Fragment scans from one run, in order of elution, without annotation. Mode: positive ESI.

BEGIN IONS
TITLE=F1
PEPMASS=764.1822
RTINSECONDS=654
167.0560 10
168.0546 2
169.0516 3
225.0452 4
226.0452 2
239.0959 7
240.0952 4
241.0943 4
299.0625 12
300.0651 9
301.0611 14
302.0612 5
355.0724 3
356.0684 2
357.0665 4
359.0322 6
360.0245 6
361.0276 11
362.0277 4
416.0424 3
417.0370 6
418.0376 3
431.0850 3
505.1046 2
623.5038 4
624.5094 2
761.5951 2
764.1801 100
END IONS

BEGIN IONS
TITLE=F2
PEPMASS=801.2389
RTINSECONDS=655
149.0443 6
167.0551 42
225.0436 21
239.0955 39
240.0963 10
241.0922 5
281.0536 11
285.0096 6
299.0628 100
300.0644 33
301.0618 19
341.0217 6
344.9769 9
355.0690 22
356.0708 10
359.0297 55
360.0341 15
361.0260 15
415.0370 25
416.0419 13
417.0332 8
429.0897 23
430.0901 8
503.1134 10
504.0999 5
505.1047 5
662.6140 15
663.6161 7
END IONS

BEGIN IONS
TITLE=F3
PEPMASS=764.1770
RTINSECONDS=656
167.0553 10
168.0528 3
169.0500 3
225.0407 4
226.0422 3
239.0946 8
240.0981 3
241.0886 3
299.0597 14
300.0604 9
301.0562 12
302.0628 3
346.9748 3
355.0700 3
357.0647 4
359.0269 5
360.0244 4
361.0253 8
362.0255 4
417.0328 4
418.0382 2
430.0838 2
431.0826 3
505.1020 2
623.4946 4
624.5009 2
761.5823 2
764.1752 100
END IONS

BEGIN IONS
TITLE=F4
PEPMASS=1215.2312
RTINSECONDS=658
239.1009 7
299.0207 5
355.0559 5
609.9597 4
1211.1562 11
1211.2493 9
1212.1180 12
1212.2316 18
1212.6160 5
1212.9760 7
1213.0842 12
1213.2358 100
1215.2223 97
END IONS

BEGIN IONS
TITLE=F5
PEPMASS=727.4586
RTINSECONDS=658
165.0554 3
167.0572 3
299.0507 6
359.0233 4
360.0655 3
431.0955 2
541.4569 3
543.5077 3
656.5957 40
657.5067 10
657.5906 30
658.5562 3
658.6045 8
660.5903 48
661.5229 7
661.5560 9
661.5966 17
662.6023 34
663.5977 8
683.5297 3
683.5787 3
685.4326 8
686.4268 5
723.5994 3
725.4367 4
725.6212 3
725.6690 3
727.4612 100
END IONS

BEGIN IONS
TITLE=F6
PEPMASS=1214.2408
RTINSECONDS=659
167.0513 4
226.9413 3
239.0976 4
240.0931 3
500.9027 3
808.4732 3
1077.2820 5
1196.0415 3
1211.1132 5
1211.2620 15
1212.0551 3
1212.1034 5
1212.2721 24
1214.2360 100
END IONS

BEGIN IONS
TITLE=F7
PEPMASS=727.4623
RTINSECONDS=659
163.0749 3
299.0558 4
359.0326 4
360.0423 4
415.0304 4
645.5434 4
656.3850 3
656.4664 5
656.5998 39
657.5977 20
658.5337 3
658.6031 11
660.3849 3
660.5916 58
661.5303 8
661.6003 19
662.5949 26
663.6066 8
682.5750 3
683.5770 4
685.3969 7
685.4340 10
686.4498 8
724.6013 3
725.4503 4
727.4608 100
END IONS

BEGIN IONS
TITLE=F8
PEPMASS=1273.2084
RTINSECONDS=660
225.0402 11
239.0922 22
301.0675 6
313.1014 10
356.0371 6
357.0409 6
418.9858 6
639.1157 6
783.6083 6
803.4868 8
804.9391 6
1136.2102 8
1137.2271 8
1138.2721 7
1270.9894 6
1271.0975 13
1271.1641 18
1271.2299 58
1273.2234 100
END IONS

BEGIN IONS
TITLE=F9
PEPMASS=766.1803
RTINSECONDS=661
167.0586 4
301.0583 6
623.5048 6
630.5781 16
631.5856 7
763.1783 100
764.1790 94
766.1785 43
END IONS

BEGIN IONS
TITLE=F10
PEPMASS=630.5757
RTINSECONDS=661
149.1350 8
226.9562 6
233.1038 5
250.2645 8
264.2685 57
282.2701 9
630.5752 100
END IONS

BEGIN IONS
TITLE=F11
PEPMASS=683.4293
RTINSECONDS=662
149.0401 3
167.0578 11
175.0327 4
221.0957 3
225.0412 10
239.0960 13
241.0867 4
268.9831 2
270.9870 3
299.0466 2
303.0056 3
355.0628 8
356.0724 5
359.0175 20
360.0099 4
361.0037 3
361.0278 3
419.0072 3
429.0396 3
429.0941 5
430.0825 4
616.5121 3
616.5614 7
617.5651 7
618.5529 3
619.4947 3
681.5364 3
683.4299 100
END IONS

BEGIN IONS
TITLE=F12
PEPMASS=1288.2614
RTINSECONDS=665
225.0457 8
239.1012 12
356.0765 8
372.1161 9
535.9782 9
803.9312 8
1285.2560 43
1286.0233 11
1286.2443 46
1286.2894 52
1288.2781 100
END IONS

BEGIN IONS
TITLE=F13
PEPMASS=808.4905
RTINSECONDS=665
120.9518 6
164.0079 6
167.9836 26
185.9912 20
195.1421 8
300.0587 6
301.1880 6
302.0473 9
362.0361 6
373.2040 20
415.1831 7
415.2243 8
487.2359 7
552.2487 15
597.4698 6
657.5724 6
668.5972 16
668.6466 6
669.5641 7
670.5873 11
670.6252 9
671.5621 7
671.6115 8
672.5190 10
672.5652 11
804.5917 8
806.6290 7
808.4824 100
END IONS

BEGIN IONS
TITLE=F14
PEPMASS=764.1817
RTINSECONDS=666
167.0557 15
239.0961 21
240.0971 13
241.0905 12
299.0587 38
300.0601 25
301.0572 24
302.0591 16
355.0692 13
357.0507 14
357.0760 10
359.0267 20
360.0309 9
361.0315 21
416.0367 9
417.0295 10
430.0849 10
431.0831 15
505.1123 14
506.1073 12
623.5115 37
624.5053 13
630.5762 20
761.5872 29
762.2153 11
762.4997 13
762.5910 13
764.1827 100
END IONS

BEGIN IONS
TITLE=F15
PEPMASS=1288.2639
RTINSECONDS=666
149.0475 6
239.0972 12
241.1005 7
717.0395 5
729.1451 10
862.1639 8
968.0290 8
1285.2948 35
1286.1472 13
1286.2902 55
1288.2660 100
END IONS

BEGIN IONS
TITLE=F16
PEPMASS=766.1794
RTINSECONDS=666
120.9636 4
147.1065 5
167.0592 5
169.0514 8
185.1362 4
300.0620 7
301.0591 12
349.9717 5
357.0748 5
361.0237 6
621.4725 5
622.4912 4
623.4352 5
623.4930 18
624.4978 15
630.4932 7
630.5818 19
631.5871 14
633.5114 4
762.5529 5
763.0872 14
763.1802 98
763.6135 7
764.0126 8
764.0638 14
764.1773 100
764.3630 5
766.1824 34
END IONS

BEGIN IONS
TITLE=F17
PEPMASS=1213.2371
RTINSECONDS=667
168.0614 4
239.0927 8
240.1056 3
242.0936 6
297.1101 4
299.0609 4
361.0180 4
419.9971 3
893.0184 3
1076.2850 4
1211.2499 15
1211.7268 4
1213.2352 100
END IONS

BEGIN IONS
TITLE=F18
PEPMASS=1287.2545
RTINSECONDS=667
168.0522 6
239.0974 21
240.1049 6
241.0882 10
359.0151 8
566.0665 6
804.9122 6
1014.0003 6
1227.3075 6
1283.2177 6
1285.1005 8
1285.2745 62
1287.2562 100
END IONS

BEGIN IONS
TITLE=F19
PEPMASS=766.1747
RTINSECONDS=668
129.0488 5
164.0067 6
225.0379 6
227.1368 5
239.0817 5
239.2313 5
240.2367 5
241.0897 6
299.0528 6
300.0546 6
301.0647 7
302.0555 7
303.0550 6
359.0380 4
361.0234 5
623.4066 5
623.4969 21
624.4894 16
630.5782 13
631.5591 12
695.5664 4
763.0461 9
763.1768 75
763.6011 9
763.9995 5
764.1832 100
764.6052 5
766.1805 51
END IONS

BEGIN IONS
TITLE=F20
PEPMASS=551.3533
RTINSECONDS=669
96.0905 1
171.0430 2
171.0672 2
173.0445 2
210.0411 1
218.0671 1
287.1401 2
298.3535 2
356.0744 1
425.1976 2
465.2432 2
485.2925 1
549.3268 2
551.3544 100
END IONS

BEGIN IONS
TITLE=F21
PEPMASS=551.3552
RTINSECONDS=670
142.0235 1
156.0841 1
171.0664 1
186.0847 2
199.0858 3
202.0813 2
216.0930 1
271.1578 2
287.1463 2
298.3439 2
549.5240 2
551.3526 100
END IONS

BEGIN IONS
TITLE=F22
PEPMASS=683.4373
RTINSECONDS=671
147.0624 4
167.0501 9
168.0582 5
223.0514 3
225.0092 3
225.0372 10
226.0274 4
227.0205 4
239.0919 14
299.0525 8
341.0247 4
346.9708 4
355.0689 12
358.9412 3
359.0277 19
360.0302 7
361.0085 7
418.9987 6
429.0817 5
430.0985 4
431.0591 3
475.0029 3
616.5296 3
617.5219 3
681.4304 3
681.5184 3
681.5717 4
683.4365 100
END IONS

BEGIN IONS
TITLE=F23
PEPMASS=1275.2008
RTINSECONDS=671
135.0085 4
167.0548 6
225.0376 4
239.0942 4
299.0633 5
355.0847 6
610.9784 6
1271.1486 8
1271.2156 17
1271.9811 3
1272.1328 10
1272.2181 23
1272.8685 4
1272.9872 4
1273.2057 67
1275.2085 100
END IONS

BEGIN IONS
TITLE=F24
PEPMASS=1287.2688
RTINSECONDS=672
121.0449 5
167.0632 6
221.0878 6
239.0652 5
239.1016 10
241.0855 6
299.0417 6
418.9969 6
478.9543 6
712.0890 5
1225.2906 8
1284.3352 6
1285.1896 10
1285.2664 42
1287.2585 100
END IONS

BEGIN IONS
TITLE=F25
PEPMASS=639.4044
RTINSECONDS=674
171.0583 3
264.2624 3
272.1996 2
639.4095 100
END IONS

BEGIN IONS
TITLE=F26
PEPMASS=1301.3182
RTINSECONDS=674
225.0440 11
241.0963 7
299.0601 20
300.0562 17
301.0554 16
302.0555 9
355.0625 23
356.0653 23
357.0627 17
358.0609 8
359.0182 11
371.0949 24
372.1006 34
373.0930 25
374.0916 23
375.0876 7
429.0878 13
430.0942 17
431.0360 7
431.0912 20
432.0811 12
445.1203 7
447.1222 14
448.1093 9
505.0892 9
1299.1542 12
1299.3098 58
1301.3180 100
END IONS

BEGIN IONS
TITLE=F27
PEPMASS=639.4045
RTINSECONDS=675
111.0429 3
232.0652 3
639.4080 100
END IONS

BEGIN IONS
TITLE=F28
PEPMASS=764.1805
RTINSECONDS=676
164.0084 19
167.0534 36
168.0567 17
222.0809 13
225.0418 17
239.0948 18
240.0907 19
241.0852 17
299.0628 39
300.0623 49
301.0547 44
302.0570 17
356.0593 17
357.0601 18
359.0291 30
360.0247 15
361.0237 25
416.0348 13
431.0819 20
433.0825 17
504.1030 18
505.1017 14
507.1179 14
623.4839 37
624.5018 18
761.6062 27
762.5132 18
764.1775 100
END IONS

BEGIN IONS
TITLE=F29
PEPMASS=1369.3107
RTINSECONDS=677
285.0341 15
359.0559 39
361.0510 13
433.0521 10
433.0811 12
467.1014 29
468.0995 23
541.0261 11
541.1185 100
542.1180 63
543.1177 30
544.1191 12
615.1374 31
616.1537 10
617.1427 16
689.1680 10
729.1599 11
803.1675 17
804.1625 16
805.1591 16
1299.3215 21
1300.2971 33
1301.3132 27
1302.2646 11
1302.3317 22
1303.3208 16
1366.2561 11
1367.2311 9
END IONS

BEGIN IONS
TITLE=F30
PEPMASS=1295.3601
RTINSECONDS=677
223.0623 9
239.0947 31
297.0808 13
299.0589 41
300.0559 10
301.0568 14
355.0667 89
356.0696 37
357.0677 25
359.0287 43
360.0195 11
371.1008 100
372.0981 39
373.0826 33
374.0854 8
375.0633 8
415.0302 9
429.0224 12
429.0869 56
430.0856 27
431.0844 20
445.1178 47
446.1177 21
447.0980 14
503.1011 11
504.0997 13
505.1054 8
1292.2472 10
END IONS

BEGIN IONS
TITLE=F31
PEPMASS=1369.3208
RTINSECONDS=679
359.0556 45
360.0546 10
433.0653 14
467.1027 33
468.1068 16
541.1232 100
542.0308 10
542.1239 60
543.0697 19
543.1163 45
544.1276 17
615.1422 35
616.1404 17
617.1406 13
729.1439 9
803.1742 28
804.1495 18
805.1536 15
806.1417 9
1299.3230 19
1300.3143 18
1301.3239 47
1302.2220 14
1302.3215 26
1303.3259 19
1323.2904 9
1366.2404 19
1367.2522 9
END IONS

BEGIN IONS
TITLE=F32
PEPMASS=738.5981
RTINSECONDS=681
670.6079 100
671.6107 52
672.6124 14
674.5990 4
END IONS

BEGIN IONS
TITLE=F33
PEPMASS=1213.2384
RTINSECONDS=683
151.0479 4
167.0499 10
169.0410 4
239.0990 7
240.1002 5
594.9495 4
731.6232 4
893.9996 4
1211.1558 6
1211.2532 17
1211.2999 15
1213.2319 100
END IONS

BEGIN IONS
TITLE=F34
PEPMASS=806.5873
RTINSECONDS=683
670.6096 100
671.5103 7
671.6091 58
672.6191 25
END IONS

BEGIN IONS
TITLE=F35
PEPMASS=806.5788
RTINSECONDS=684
670.4748 9
670.6066 100
671.6115 40
672.6171 15
END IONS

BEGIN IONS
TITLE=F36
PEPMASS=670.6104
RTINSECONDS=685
669.6113 1
670.3229 1
670.6103 100
END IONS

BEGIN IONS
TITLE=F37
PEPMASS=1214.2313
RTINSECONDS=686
167.0620 7
168.0603 5
239.1000 12
240.0956 8
982.0573 5
1211.2593 33
1212.2538 43
1214.2406 100
END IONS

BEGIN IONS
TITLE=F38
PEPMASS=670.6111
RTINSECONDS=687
669.4227 1
670.3126 1
670.6107 100
END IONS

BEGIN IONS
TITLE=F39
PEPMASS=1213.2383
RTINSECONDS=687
167.0575 13
169.0595 6
239.0118 3
239.0917 11
240.0982 6
241.0863 4
295.0875 5
299.0666 8
355.0741 9
417.0377 3
418.9437 3
478.9604 4
491.0374 4
609.9567 3
685.9975 5
699.0638 4
819.0626 4
819.9855 3
1071.1906 3
1209.2281 3
1211.0566 5
1211.2579 33
1213.2383 100
END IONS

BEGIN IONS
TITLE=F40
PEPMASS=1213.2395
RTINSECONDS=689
167.0569 8
169.0537 3
221.0840 3
225.0471 8
227.0447 3
239.0077 4
239.0895 6
240.0828 5
240.1000 6
241.0892 6
283.0522 4
299.0622 3
301.0409 5
355.0671 4
356.0644 3
429.0894 6
549.0238 4
608.9832 3
669.9377 4
745.9631 4
908.0900 3
909.0237 4
1211.0546 6
1211.1262 6
1211.2715 32
1213.2405 100
END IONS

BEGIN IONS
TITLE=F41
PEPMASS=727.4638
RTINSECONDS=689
133.0954 3
196.0258 3
220.0518 4
279.1830 3
644.5717 3
658.6190 4
660.5798 4
661.5342 3
670.5906 5
685.3141 4
685.4429 4
727.4615 100
END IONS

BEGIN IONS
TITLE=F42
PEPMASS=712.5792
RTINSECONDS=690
644.4630 9
644.5883 100
645.5947 56
646.5867 12
END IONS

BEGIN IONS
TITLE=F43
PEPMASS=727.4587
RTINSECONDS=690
287.1487 6
644.5938 4
660.5961 5
670.6307 6
671.6293 4
685.4391 8
686.4282 4
724.6456 5
727.4605 100
END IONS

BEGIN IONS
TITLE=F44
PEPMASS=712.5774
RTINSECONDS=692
644.5933 100
645.5303 9
645.5976 42
646.5901 12
647.5468 4
END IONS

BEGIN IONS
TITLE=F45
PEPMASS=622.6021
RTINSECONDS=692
252.2633 8
264.2659 100
265.2682 17
282.2765 17
END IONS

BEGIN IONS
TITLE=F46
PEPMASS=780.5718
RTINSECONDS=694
135.0002 6
184.0732 9
283.2582 4
523.2131 5
644.5915 100
645.4948 5
645.5990 41
646.6057 19
647.5549 7
END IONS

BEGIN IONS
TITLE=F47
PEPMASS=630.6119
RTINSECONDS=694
95.0845 10
133.0725 8
252.2835 7
264.2641 100
265.2790 11
282.2823 17
299.0564 7
612.5949 7
END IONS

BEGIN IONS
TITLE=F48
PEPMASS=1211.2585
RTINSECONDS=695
131.0862 9
149.0390 9
167.0549 42
221.0816 14
225.0477 12
239.0973 73
240.0986 64
241.0719 16
241.0957 21
294.9308 9
299.0709 15
300.0580 18
358.9904 13
359.0296 13
492.9935 12
713.1278 11
906.0770 14
906.9533 9
907.0526 16
981.0809 9
996.1282 11
1068.1770 11
1211.2706 100
END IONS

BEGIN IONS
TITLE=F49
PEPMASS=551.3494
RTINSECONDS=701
127.0297 2
141.0524 1
171.0620 5
200.0931 2
250.2473 2
298.3438 2
350.2175 1
425.2133 1
465.2503 2
549.3261 2
551.3527 100
END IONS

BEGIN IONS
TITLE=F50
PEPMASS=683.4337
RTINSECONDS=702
97.0971 2
132.9870 3
167.0568 8
168.0565 3
221.0825 3
225.0346 5
226.0426 2
239.0921 9
240.0931 7
285.0040 3
295.0988 4
296.0931 3
298.9984 2
299.0568 9
300.0562 3
303.0296 6
355.0701 11
357.0527 3
359.0247 18
359.9998 3
360.0329 4
360.9892 3
361.0270 4
429.0813 8
430.0747 2
489.0501 2
662.2758 2
683.4299 100
END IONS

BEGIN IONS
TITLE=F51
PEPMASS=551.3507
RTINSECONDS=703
131.0270 1
199.1018 2
215.0803 2
256.2441 1
287.1257 2
298.3452 2
418.3203 2
425.2091 2
465.2265 2
548.4139 1
549.3472 3
551.3523 100
END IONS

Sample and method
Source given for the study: animalia
Mass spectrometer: maXis
Preparation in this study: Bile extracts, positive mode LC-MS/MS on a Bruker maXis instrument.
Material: bile
Method: positive mode LC-MS/MS, maXis
Project: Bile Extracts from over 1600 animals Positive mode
